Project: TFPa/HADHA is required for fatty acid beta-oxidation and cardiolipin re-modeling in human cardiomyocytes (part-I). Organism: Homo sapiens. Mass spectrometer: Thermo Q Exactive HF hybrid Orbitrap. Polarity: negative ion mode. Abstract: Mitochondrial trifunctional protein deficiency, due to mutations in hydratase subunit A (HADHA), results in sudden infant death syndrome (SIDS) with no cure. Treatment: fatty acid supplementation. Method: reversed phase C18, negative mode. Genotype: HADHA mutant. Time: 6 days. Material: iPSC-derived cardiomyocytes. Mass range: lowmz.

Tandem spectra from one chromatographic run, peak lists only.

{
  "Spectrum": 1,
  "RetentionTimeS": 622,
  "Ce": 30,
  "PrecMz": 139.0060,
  "mass_to_charge": [72.7692, 96.9589, 139.0061],
  "relInt": [5, 100, 30]
}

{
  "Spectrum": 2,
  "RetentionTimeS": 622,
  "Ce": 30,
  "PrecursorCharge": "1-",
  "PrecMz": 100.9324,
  "mass_to_charge": [99.9246, 100.9324],
  "relInt": [64, 100]
}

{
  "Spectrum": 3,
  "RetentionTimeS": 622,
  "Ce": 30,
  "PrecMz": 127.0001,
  "mass_to_charge": [72.7503, 93.2690],
  "relInt": [91, 100]
}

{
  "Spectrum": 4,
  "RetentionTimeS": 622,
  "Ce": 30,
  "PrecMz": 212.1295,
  "mass_to_charge": [92.0493, 136.0426, 141.0004, 146.0967, 148.1122, 156.0117],
  "relInt": [33, 23, 31, 47, 100, 16]
}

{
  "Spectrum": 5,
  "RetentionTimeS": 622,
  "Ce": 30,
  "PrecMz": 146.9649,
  "mass_to_charge": [88.0945, 89.1958, 135.1985],
  "relInt": [81, 79, 100]
}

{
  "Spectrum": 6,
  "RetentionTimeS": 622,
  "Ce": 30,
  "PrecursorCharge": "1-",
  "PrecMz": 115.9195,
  "mass_to_charge": [84.0589, 89.0133, 99.9248, 100.0482, 115.9196],
  "relInt": [3, 17, 21, 4, 100]
}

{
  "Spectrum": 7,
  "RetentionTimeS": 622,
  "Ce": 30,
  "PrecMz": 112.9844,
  "mass_to_charge": [75.3461, 78.3145, 83.0546, 83.2219, 99.3198],
  "relInt": [75, 71, 100, 71, 76]
}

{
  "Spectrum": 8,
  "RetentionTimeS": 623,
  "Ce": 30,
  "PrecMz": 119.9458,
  "mass_to_charge": [80.6966, 87.5440, 115.2796],
  "relInt": [100, 93, 84]
}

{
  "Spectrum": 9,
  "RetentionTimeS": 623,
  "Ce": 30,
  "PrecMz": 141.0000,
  "mass_to_charge": [82.6064, 93.3209, 100.6557, 105.2085, 115.9194, 130.6697],
  "relInt": [79, 83, 86, 100, 96, 98]
}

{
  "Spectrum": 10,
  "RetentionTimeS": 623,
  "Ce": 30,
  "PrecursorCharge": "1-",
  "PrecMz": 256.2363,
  "mass_to_charge": [131.8761, 166.0319, 184.0428, 215.7581, 215.7819, 238.0737, 256.2364],
  "relInt": [1, 3, 16, 1, 3, 1, 100]
}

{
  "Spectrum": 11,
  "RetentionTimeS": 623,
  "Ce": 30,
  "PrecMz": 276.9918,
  "mass_to_charge": [112.9844, 116.9277, 117.8797, 127.0001, 127.0364, 141.0160],
  "relInt": [80, 7, 4, 100, 8, 5]
}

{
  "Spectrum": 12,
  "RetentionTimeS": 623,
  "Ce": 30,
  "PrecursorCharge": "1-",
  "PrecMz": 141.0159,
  "mass_to_charge": [73.6052, 104.3641, 107.1128, 109.1733, 110.3535, 133.4311, 136.2603, 141.0190],
  "relInt": [66, 72, 69, 75, 64, 69, 61, 100]
}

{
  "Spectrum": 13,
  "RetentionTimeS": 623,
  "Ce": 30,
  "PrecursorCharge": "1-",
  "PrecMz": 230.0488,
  "mass_to_charge": [125.5317, 149.9434, 217.5884, 222.8965],
  "relInt": [48, 45, 100, 49]
}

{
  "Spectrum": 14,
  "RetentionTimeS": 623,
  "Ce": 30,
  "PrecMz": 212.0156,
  "mass_to_charge": [92.0493, 136.0428, 141.0005, 146.0965, 148.1122, 156.0115],
  "relInt": [28, 22, 32, 44, 100, 19]
}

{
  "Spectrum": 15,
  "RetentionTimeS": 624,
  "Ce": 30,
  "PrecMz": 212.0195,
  "mass_to_charge": [92.0493, 136.0426, 141.0005, 146.0966, 148.1122, 156.0115],
  "relInt": [30, 20, 29, 44, 100, 21]
}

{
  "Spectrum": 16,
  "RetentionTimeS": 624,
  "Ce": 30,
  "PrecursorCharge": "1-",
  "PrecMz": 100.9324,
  "mass_to_charge": [99.9246, 100.9120, 100.9324],
  "relInt": [59, 1, 100]
}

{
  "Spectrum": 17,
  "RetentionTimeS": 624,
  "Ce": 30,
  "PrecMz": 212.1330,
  "mass_to_charge": [92.0494, 134.0271, 136.0426, 141.0006, 146.0965, 148.1122, 156.0117],
  "relInt": [30, 6, 18, 28, 47, 100, 20]
}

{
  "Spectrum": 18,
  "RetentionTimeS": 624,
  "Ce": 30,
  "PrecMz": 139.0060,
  "mass_to_charge": [96.9589, 139.0061],
  "relInt": [100, 40]
}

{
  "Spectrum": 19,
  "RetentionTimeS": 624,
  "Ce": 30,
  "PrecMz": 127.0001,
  "mass_to_charge": [96.0577],
  "relInt": [100]
}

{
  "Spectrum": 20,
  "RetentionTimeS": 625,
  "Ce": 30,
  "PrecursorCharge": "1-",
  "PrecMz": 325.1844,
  "mass_to_charge": [83.0126, 92.9265, 140.0512, 183.0124, 220.2446, 325.1846],
  "relInt": [1, 4, 1, 3, 1, 100]
}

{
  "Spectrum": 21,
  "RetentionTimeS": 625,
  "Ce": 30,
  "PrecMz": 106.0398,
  "mass_to_charge": [70.7252, 78.4585, 93.0944, 106.0399],
  "relInt": [4, 4, 4, 100]
}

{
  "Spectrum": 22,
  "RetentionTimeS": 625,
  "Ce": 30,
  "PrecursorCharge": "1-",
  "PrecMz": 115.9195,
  "mass_to_charge": [89.0134, 99.9246, 115.9196],
  "relInt": [17, 26, 100]
}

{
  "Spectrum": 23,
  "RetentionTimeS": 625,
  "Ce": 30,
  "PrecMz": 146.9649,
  "mass_to_charge": [106.0063, 114.2476, 139.9828],
  "relInt": [100, 76, 73]
}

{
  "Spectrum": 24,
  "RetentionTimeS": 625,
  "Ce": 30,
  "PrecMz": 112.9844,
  "mass_to_charge": [70.0927, 70.9415, 74.0921, 75.0220, 78.0161, 82.8719, 90.9981, 94.0395, 98.1173, 108.9721, 111.1489],
  "relInt": [80, 89, 82, 79, 91, 89, 96, 100, 88, 87, 83]
}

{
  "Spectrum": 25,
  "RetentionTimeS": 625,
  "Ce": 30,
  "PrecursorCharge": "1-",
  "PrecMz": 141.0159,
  "mass_to_charge": [70.2683, 79.0778, 95.6789, 117.6707],
  "relInt": [76, 83, 92, 100]
}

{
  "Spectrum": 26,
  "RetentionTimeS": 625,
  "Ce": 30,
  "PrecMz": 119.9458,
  "mass_to_charge": [109.1098],
  "relInt": [100]
}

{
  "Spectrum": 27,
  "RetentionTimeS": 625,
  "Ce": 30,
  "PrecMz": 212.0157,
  "mass_to_charge": [92.0493, 136.0427, 141.0004, 146.0965, 148.1122, 156.0116],
  "relInt": [31, 21, 28, 44, 100, 18]
}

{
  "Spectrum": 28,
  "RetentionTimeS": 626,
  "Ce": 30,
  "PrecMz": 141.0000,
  "mass_to_charge": [73.6539, 85.9125, 102.2161, 106.2910, 135.4530],
  "relInt": [80, 99, 100, 91, 95]
}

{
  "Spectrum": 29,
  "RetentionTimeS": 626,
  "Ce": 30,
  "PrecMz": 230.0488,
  "mass_to_charge": [77.0331, 99.9803, 166.8029, 184.0419],
  "relInt": [31, 28, 33, 100]
}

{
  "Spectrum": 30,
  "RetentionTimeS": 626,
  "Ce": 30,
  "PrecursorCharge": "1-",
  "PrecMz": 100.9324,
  "mass_to_charge": [99.9246, 100.9324],
  "relInt": [56, 100]
}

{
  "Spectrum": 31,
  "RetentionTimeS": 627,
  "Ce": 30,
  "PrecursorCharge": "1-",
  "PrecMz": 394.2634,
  "mass_to_charge": [75.4171, 105.7104, 107.8103, 118.3994, 191.8067, 220.7350, 365.2345],
  "relInt": [62, 74, 81, 65, 81, 100, 79]
}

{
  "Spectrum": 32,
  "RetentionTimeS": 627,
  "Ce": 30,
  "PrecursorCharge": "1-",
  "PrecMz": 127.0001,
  "mass_to_charge": [75.8452, 109.8358, 125.2787],
  "relInt": [91, 97, 100]
}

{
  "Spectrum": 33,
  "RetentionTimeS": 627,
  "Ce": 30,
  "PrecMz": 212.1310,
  "mass_to_charge": [92.0494, 136.0427, 141.0005, 146.0965, 148.1122, 156.0115],
  "relInt": [27, 18, 29, 47, 100, 21]
}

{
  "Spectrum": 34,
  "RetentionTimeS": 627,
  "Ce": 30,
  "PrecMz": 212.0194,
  "mass_to_charge": [92.0493, 134.0269, 136.0427, 141.0005, 146.0964, 148.1122, 156.0115],
  "relInt": [29, 5, 22, 28, 42, 100, 17]
}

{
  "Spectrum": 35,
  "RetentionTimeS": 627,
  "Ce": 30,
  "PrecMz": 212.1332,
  "mass_to_charge": [92.0493, 134.0270, 136.0426, 141.0004, 146.0965, 148.1122, 156.0115],
  "relInt": [27, 6, 20, 28, 43, 100, 18]
}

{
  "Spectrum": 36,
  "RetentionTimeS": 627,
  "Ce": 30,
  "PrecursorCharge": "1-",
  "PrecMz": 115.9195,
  "mass_to_charge": [89.0133, 99.9247, 115.9195],
  "relInt": [13, 20, 100]
}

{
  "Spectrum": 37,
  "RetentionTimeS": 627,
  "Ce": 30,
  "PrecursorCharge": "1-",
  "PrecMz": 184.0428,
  "mass_to_charge": [76.9687, 94.9797, 113.9248, 157.0513, 166.0321, 182.0272, 184.0428],
  "relInt": [6, 3, 1, 1, 13, 2, 100]
}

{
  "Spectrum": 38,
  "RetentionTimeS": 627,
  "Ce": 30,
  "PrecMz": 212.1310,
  "mass_to_charge": [92.0494, 136.0428, 141.0004, 146.0966, 148.1122, 156.0117],
  "relInt": [30, 22, 27, 46, 100, 19]
}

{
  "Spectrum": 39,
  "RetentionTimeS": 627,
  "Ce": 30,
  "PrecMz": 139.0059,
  "mass_to_charge": [96.9588, 139.0060],
  "relInt": [100, 36]
}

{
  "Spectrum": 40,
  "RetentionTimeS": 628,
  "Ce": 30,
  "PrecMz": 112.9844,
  "mass_to_charge": [73.9240, 89.4387],
  "relInt": [98, 100]
}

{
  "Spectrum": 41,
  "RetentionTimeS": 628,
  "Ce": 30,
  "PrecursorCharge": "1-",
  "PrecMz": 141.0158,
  "mass_to_charge": [70.1031, 77.9734, 81.0772, 81.1140, 82.0197, 87.1179, 114.0314, 118.9641, 132.8397],
  "relInt": [91, 75, 84, 73, 78, 97, 82, 77, 100]
}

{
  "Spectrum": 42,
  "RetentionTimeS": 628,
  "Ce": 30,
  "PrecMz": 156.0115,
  "mass_to_charge": [79.9799, 92.0493, 156.0116],
  "relInt": [2, 36, 100]
}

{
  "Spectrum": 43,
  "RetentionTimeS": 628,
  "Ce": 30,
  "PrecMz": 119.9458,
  "mass_to_charge": [104.0005, 110.8691],
  "relInt": [96, 100]
}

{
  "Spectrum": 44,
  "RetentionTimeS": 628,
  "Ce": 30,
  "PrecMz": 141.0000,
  "mass_to_charge": [99.4830, 115.9198],
  "relInt": [100, 98]
}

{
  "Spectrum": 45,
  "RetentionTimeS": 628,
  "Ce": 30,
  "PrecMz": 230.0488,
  "mass_to_charge": [88.7893, 120.0900, 160.7064, 170.9525, 175.3436, 184.0433, 220.3184],
  "relInt": [46, 40, 42, 45, 43, 100, 66]
}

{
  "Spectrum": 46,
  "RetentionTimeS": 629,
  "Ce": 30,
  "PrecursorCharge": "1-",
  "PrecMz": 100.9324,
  "mass_to_charge": [99.9246, 100.9324],
  "relInt": [48, 100]
}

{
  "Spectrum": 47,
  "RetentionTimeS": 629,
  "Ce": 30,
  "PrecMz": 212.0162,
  "mass_to_charge": [92.0493, 134.0272, 136.0426, 141.0005, 146.0966, 148.1122, 156.0117],
  "relInt": [29, 5, 23, 26, 48, 100, 19]
}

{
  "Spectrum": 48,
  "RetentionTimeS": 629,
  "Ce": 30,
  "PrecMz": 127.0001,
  "mass_to_charge": [72.2581, 73.2912, 79.1668],
  "relInt": [87, 100, 90]
}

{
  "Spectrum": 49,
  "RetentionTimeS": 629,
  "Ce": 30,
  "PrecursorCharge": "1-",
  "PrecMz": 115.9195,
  "mass_to_charge": [89.0131, 99.9242, 115.9195],
  "relInt": [21, 27, 100]
}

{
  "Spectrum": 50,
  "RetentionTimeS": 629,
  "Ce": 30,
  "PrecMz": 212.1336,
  "mass_to_charge": [92.0493, 136.0427, 141.0005, 146.0965, 148.1122, 156.0115],
  "relInt": [31, 22, 30, 48, 100, 21]
}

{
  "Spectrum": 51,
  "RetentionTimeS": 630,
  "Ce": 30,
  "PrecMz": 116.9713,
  "mass_to_charge": [90.0087, 99.9246],
  "relInt": [5, 100]
}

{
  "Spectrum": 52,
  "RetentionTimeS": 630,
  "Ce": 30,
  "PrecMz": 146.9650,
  "mass_to_charge": [74.5081, 75.3676, 98.3002, 117.9279, 129.2277],
  "relInt": [98, 100, 75, 82, 98]
}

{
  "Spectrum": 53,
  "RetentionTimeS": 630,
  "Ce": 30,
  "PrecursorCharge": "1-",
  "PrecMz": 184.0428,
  "mass_to_charge": [76.9685, 78.9846, 94.9795, 148.0219, 164.0158, 166.0321, 182.0274, 184.0428],
  "relInt": [5, 1, 4, 1, 1, 13, 2, 100]
}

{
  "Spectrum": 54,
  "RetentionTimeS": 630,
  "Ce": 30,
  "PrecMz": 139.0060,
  "mass_to_charge": [96.9588, 139.0058],
  "relInt": [100, 41]
}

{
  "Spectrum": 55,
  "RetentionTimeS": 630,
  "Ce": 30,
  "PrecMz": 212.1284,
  "mass_to_charge": [92.0493, 136.0427, 141.0004, 146.0966, 148.1122, 156.0115],
  "relInt": [28, 20, 28, 45, 100, 19]
}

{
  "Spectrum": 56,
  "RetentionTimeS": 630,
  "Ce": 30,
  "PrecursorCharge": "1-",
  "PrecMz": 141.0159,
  "mass_to_charge": [86.1598, 113.2104],
  "relInt": [100, 81]
}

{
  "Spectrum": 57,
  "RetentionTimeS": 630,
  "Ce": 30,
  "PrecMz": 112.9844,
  "mass_to_charge": [73.7864, 76.0697, 81.0597],
  "relInt": [81, 96, 100]
}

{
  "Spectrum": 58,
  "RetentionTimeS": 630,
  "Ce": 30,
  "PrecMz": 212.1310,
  "mass_to_charge": [92.0493, 136.0426, 141.0007, 146.0966, 148.1122, 156.0115],
  "relInt": [28, 23, 31, 44, 100, 20]
}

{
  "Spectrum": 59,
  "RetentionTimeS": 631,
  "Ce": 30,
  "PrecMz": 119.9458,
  "mass_to_charge": [76.7535, 97.8134],
  "relInt": [100, 94]
}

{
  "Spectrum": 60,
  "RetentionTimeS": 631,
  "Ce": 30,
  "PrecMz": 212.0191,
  "mass_to_charge": [92.0493, 136.0427, 141.0004, 146.0966, 148.1122, 156.0114],
  "relInt": [29, 21, 31, 46, 100, 19]
}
